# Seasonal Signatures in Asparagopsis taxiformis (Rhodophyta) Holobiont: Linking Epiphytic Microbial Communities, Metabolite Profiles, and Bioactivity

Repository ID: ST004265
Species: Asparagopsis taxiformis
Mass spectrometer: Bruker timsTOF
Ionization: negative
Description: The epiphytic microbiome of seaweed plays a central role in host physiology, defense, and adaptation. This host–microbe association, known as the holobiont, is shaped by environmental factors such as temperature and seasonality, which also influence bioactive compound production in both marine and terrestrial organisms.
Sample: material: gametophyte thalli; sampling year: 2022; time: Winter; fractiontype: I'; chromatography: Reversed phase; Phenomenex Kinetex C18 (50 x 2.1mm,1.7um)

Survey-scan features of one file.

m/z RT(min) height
255.2338 3.23 1.3e3
280.9033 3.42 1.5e3
256.8918 3.49 1.3e3
494.7990 3.51 1.2e3
388.8350 3.56 1.7e3
346.8469 3.59 1.8e3
198.9543 3.63 1.4e3
156.9433 3.66 2.7e3
300.8956 3.66 1.3e3
428.8262 3.70 1.2e3
100.9731 3.73 1.7e3
204.9130 3.73 1.2e3
358.8589 3.75 1.3e3
494.7975 3.76 1.1e3
264.9259 3.78 1.7e3
338.2453 3.80 2.6e3
308.8842 3.82 1.9e3
330.8730 3.85 1.3e3
361.8662 3.87 1.3e3
235.9054 3.88 2.4e3
255.2330 3.88 1.5e3
117.9288 3.92 1.3e3
244.9058 3.94 1.4e3
300.8964 3.99 1.1e3
255.9017 4.02 1.3e3
341.8695 4.12 1.4e3
310.8778 4.14 1.4e3
117.9286 4.14 1.3e3
116.9507 4.18 1.9e3
364.8743 4.18 1.4e3
255.1144 4.30 2.1e3
315.1353 4.30 1.8e3
513.3296 4.35 2.4e3
361.8666 4.39 1.2e3
511.3507 4.40 2.8e3
570.2678 4.40 2.1e3
532.2590 4.42 2.3e3
117.9287 4.44 1.4e3
246.9304 4.46 2.0e3
311.8920 4.46 1.3e3
437.1935 4.49 2.6e3
341.8693 4.51 1.4e3
306.8978 4.52 2.0e3
262.9077 4.54 1.9e3
344.8784 4.56 1.8e3
364.8746 4.64 1.7e3
692.3262 4.68 2.8e3
624.4356 4.70 2.4e3
627.4117 4.70 1.5e3
600.3902 4.71 2.4e3
682.3488 4.71 2.3e3
426.7509 4.71 1.7e3
206.9378 4.73 1.3e3
412.6856 4.76 2.8e3
291.8963 4.80 1.9e3
264.1585 4.80 1.4e3
144.9649 4.82 1.5e3
241.0746 4.82 1.3e3
204.9710 4.83 1.6e3
127.0035 4.83 1.5e3
100.9732 4.90 1.4e3
173.0458 5.02 1.4e3
352.8649 5.02 1.1e3
329.2340 5.06 1.7e3
235.9057 5.06 1.4e3
376.9080 5.07 1.4e3
201.0703 5.19 1.5e3
270.9430 5.19 1.3e3
299.0452 5.21 1.9e3
349.2025 5.21 1.8e3
364.8744 5.21 1.3e3
253.0935 5.21 1.3e3
194.0624 5.25 2.4e3
301.0524 5.29 1.9e3
204.9710 5.32 1.4e3
452.6406 5.38 1.9e3
498.1273 5.42 1.4e3
439.1450 5.50 1.9e3
309.1714 5.54 2.7e3
246.9427 5.59 1.4e3
201.0255 5.61 1.2e3
417.8572 5.68 1.6e3
253.0933 5.75 1.6e3
116.9507 5.77 1.5e3
367.8837 5.79 1.4e3
397.8611 5.80 1.5e3
144.9651 5.89 1.5e3
416.8997 5.89 1.3e3
291.8965 5.92 2.4e3
311.8929 5.92 2.0e3
497.1679 5.94 2.5e3
606.7804 5.97 1.2e3
519.1504 5.99 2.5e3
364.8747 5.99 1.9e3
434.8446 6.01 2.6e3
172.8433 6.03 1.3e3
347.8868 6.04 2.1e3
245.1551 6.06 2.3e3
270.9429 6.06 1.9e3
246.9427 6.08 1.5e3
344.8783 6.09 2.2e3
612.7974 6.11 1.8e3
310.9357 6.11 1.6e3
352.8645 6.13 1.7e3
367.8828 6.16 1.5e3
116.9507 6.16 1.4e3
500.8161 6.20 2.2e3
277.1816 6.20 2.0e3
576.4986 6.21 2.8e3
269.2132 6.23 2.1e3
522.8069 6.23 1.5e3
117.9288 6.25 2.4e3
372.1184 6.27 2.8e3
207.1393 6.27 2.3e3
374.1163 6.27 2.3e3
220.1473 6.27 2.3e3
546.8259 6.27 1.4e3
241.2176 6.29 1.6e3
416.8425 6.33 2.8e3
184.9682 6.35 1.4e3
315.2545 6.40 2.8e3
456.8351 6.40 2.1e3
204.9709 6.43 1.6e3
253.0929 6.43 1.5e3
236.1053 6.47 1.2e3
376.9074 6.52 1.9e3
271.2284 6.57 2.8e3
166.9575 6.59 2.4e3
571.2175 6.59 2.3e3
467.0907 6.59 1.9e3
465.0923 6.59 1.7e3
317.2128 6.63 2.8e3
261.1354 6.63 2.5e3
429.1557 6.63 1.9e3
447.1670 6.63 1.8e3
423.1408 6.63 1.8e3
513.0787 6.68 1.5e3
499.2683 6.70 2.0e3
601.2690 6.72 2.4e3
288.8880 6.72 1.3e3
597.2336 6.76 2.4e3
394.8517 6.78 2.2e3
551.2406 6.78 1.9e3
667.2188 6.80 2.1e3
156.9435 6.82 1.1e3
326.1881 6.84 1.6e3
144.9757 6.86 1.5e3
172.8433 6.86 1.4e3
434.8454 6.86 1.2e3
352.8633 6.86 1.2e3
709.2255 6.88 2.0e3
457.1262 6.88 1.9e3
194.9063 6.88 1.7e3
351.1613 6.90 2.8e3
342.2659 6.93 1.9e3
283.1492 6.99 2.8e3
274.1815 7.01 2.4e3
525.2223 7.01 2.1e3
681.2515 7.01 1.3e3
617.2775 7.04 2.0e3
613.2443 7.07 2.6e3
299.0450 7.07 2.2e3
655.2141 7.07 2.2e3
683.2328 7.07 1.9e3
635.2256 7.07 1.6e3
745.2047 7.12 2.0e3
631.2938 7.19 1.8e3
235.1343 7.21 2.3e3
440.8613 7.23 1.8e3
319.2315 7.24 2.5e3
162.9604 7.26 2.0e3
328.8814 7.26 1.6e3
681.3536 7.28 2.2e3
166.9576 7.28 1.6e3
222.9154 7.30 1.9e3
310.8784 7.30 1.6e3
506.8333 7.30 1.1e3
312.9148 7.31 2.8e3
388.2531 7.31 2.4e3
350.8712 7.33 1.5e3
144.9651 7.33 1.5e3
379.1925 7.38 1.7e3
291.1646 7.41 2.4e3
244.9064 7.42 1.7e3
285.2445 7.46 2.2e3
609.4020 7.48 1.8e3
867.2715 7.55 2.3e3
381.2322 7.60 2.5e3
419.1519 7.64 2.2e3
275.2021 7.66 2.1e3
166.9577 7.66 1.4e3
246.8987 7.69 1.5e3
903.4765 7.71 1.1e3
321.2112 7.72 2.8e3
340.2860 7.72 2.5e3
413.2917 7.82 2.4e3
144.9648 7.82 1.3e3
367.1633 7.88 1.6e3
477.3590 7.92 1.3e3
813.4569 7.94 1.4e3
